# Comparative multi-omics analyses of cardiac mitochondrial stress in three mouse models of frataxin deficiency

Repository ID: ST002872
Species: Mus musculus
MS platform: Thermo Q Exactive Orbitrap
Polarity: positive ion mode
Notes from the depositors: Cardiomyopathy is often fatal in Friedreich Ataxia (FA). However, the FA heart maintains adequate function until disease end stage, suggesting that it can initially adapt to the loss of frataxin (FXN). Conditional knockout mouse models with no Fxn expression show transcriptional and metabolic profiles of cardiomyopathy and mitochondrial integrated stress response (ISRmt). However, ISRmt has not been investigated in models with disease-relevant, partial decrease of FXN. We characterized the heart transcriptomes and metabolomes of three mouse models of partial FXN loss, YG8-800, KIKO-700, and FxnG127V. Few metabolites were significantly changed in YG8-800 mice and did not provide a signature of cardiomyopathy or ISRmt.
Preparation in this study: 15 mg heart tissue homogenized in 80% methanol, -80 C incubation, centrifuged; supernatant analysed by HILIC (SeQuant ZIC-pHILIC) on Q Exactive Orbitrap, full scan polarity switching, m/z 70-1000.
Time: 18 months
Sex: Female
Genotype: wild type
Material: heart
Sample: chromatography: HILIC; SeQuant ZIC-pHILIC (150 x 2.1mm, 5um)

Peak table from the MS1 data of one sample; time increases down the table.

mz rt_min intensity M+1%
175.131 16.31 4.7e4 -
219.083 16.33 2.4e5 -
175.125 16.33 1.6e5 -
317.060 16.33 1.1e5 -
371.212 16.33 6.4e4 -
180.045 16.33 5.5e4 -
352.069 16.33 3.9e4 -
319.119 16.35 9.2e4 -
357.075 16.35 5.9e4 -
295.069 16.35 3.8e4 -
127.098 16.37 9.4e4 -
314.113 16.37 5.4e4 -
157.108 16.37 3.6e4 -
90.091 16.39 3.4e5 -
203.223 16.39 3.5e4 -
147.092 16.46 4.2e4 -
140.002 16.48 1.2e5 -
168.123 16.55 2.8e5 -
136.039 16.55 8.0e4 -
189.135 16.57 1.2e5 -
279.005 16.70 4.0e4 -
222.001 16.76 6.9e4 -
196.118 16.76 5.0e4 -
198.001 16.85 5.9e4 -
169.097 16.87 8.3e4 -
264.011 16.87 6.7e4 -
293.989 16.87 5.0e4 -
135.102 16.87 4.5e4 -
88.076 16.96 2.5e5 -
275.978 16.98 7.3e4 -
150.063 17.00 3.9e4 -
122.060 17.05 8.6e4 -
225.072 17.07 7.6e4 -
133.076 17.09 5.0e4 -
204.123 17.15 3.0e5 -
148.060 17.15 2.8e5 -
164.136 17.15 1.1e5 -
115.063 17.15 4.9e4 -
187.037 17.15 4.6e4 -
370.052 17.15 4.2e4 -
100.076 17.18 3.0e5 -
200.023 17.18 1.2e5 -
148.076 17.20 4.3e4 -
211.096 17.22 2.4e5 -
222.005 17.22 1.4e5 -
162.034 17.22 1.1e5 -
307.018 17.22 9.0e4 -
240.011 17.22 5.7e4 -
149.060 17.24 3.0e5 -
180.159 17.24 2.7e5 -
241.049 17.24 2.6e5 9
203.061 17.24 1.9e5 -
298.944 17.24 9.6e4 -
183.975 17.24 9.5e4 -
259.961 17.24 5.5e4 -
204.045 17.26 1.3e5 -
146.060 17.26 5.5e4 -
165.102 17.26 4.5e4 -
120.044 17.26 4.1e4 -
187.096 17.26 3.8e4 -
456.859 17.26 3.5e4 -
152.071 17.28 2.4e5 -
136.076 17.28 1.3e5 -
109.076 17.28 1.1e5 -
94.065 17.28 6.0e4 -
191.081 17.28 5.5e4 -
134.060 17.28 5.4e4 -
112.059 17.28 4.2e4 -
124.039 17.31 4.0e5 -
163.050 17.31 6.7e4 -
139.087 17.33 1.2e5 -
139.058 17.33 4.5e4 -
142.948 17.35 2.8e5 -
165.066 17.35 7.2e4 -
262.907 17.35 7.0e4 -
218.154 17.35 3.5e4 -
110.060 17.37 1.7e5 -
125.071 17.39 4.1e5 -
185.050 17.39 6.8e4 -
123.092 17.39 6.8e4 -
245.071 17.39 6.0e4 -
178.086 17.39 4.9e4 -
454.870 17.39 4.3e4 -
134.071 17.41 7.6e4 -
262.982 17.41 6.7e4 -
339.970 17.41 5.5e4 -
374.903 17.41 4.6e4 -
296.926 17.41 4.1e4 -
96.044 17.46 3.6e5 -
104.992 17.46 8.5e4 -
233.078 17.46 6.1e4 -
133.076 17.46 5.1e4 -
173.078 17.46 3.8e4 -
148.039 17.46 3.8e4 -
105.042 17.48 2.6e5 -
164.930 17.48 2.3e5 -
150.055 17.48 1.7e5 -
153.102 17.48 6.6e4 -
150.091 17.48 6.5e4 -
393.299 17.48 4.2e4 -
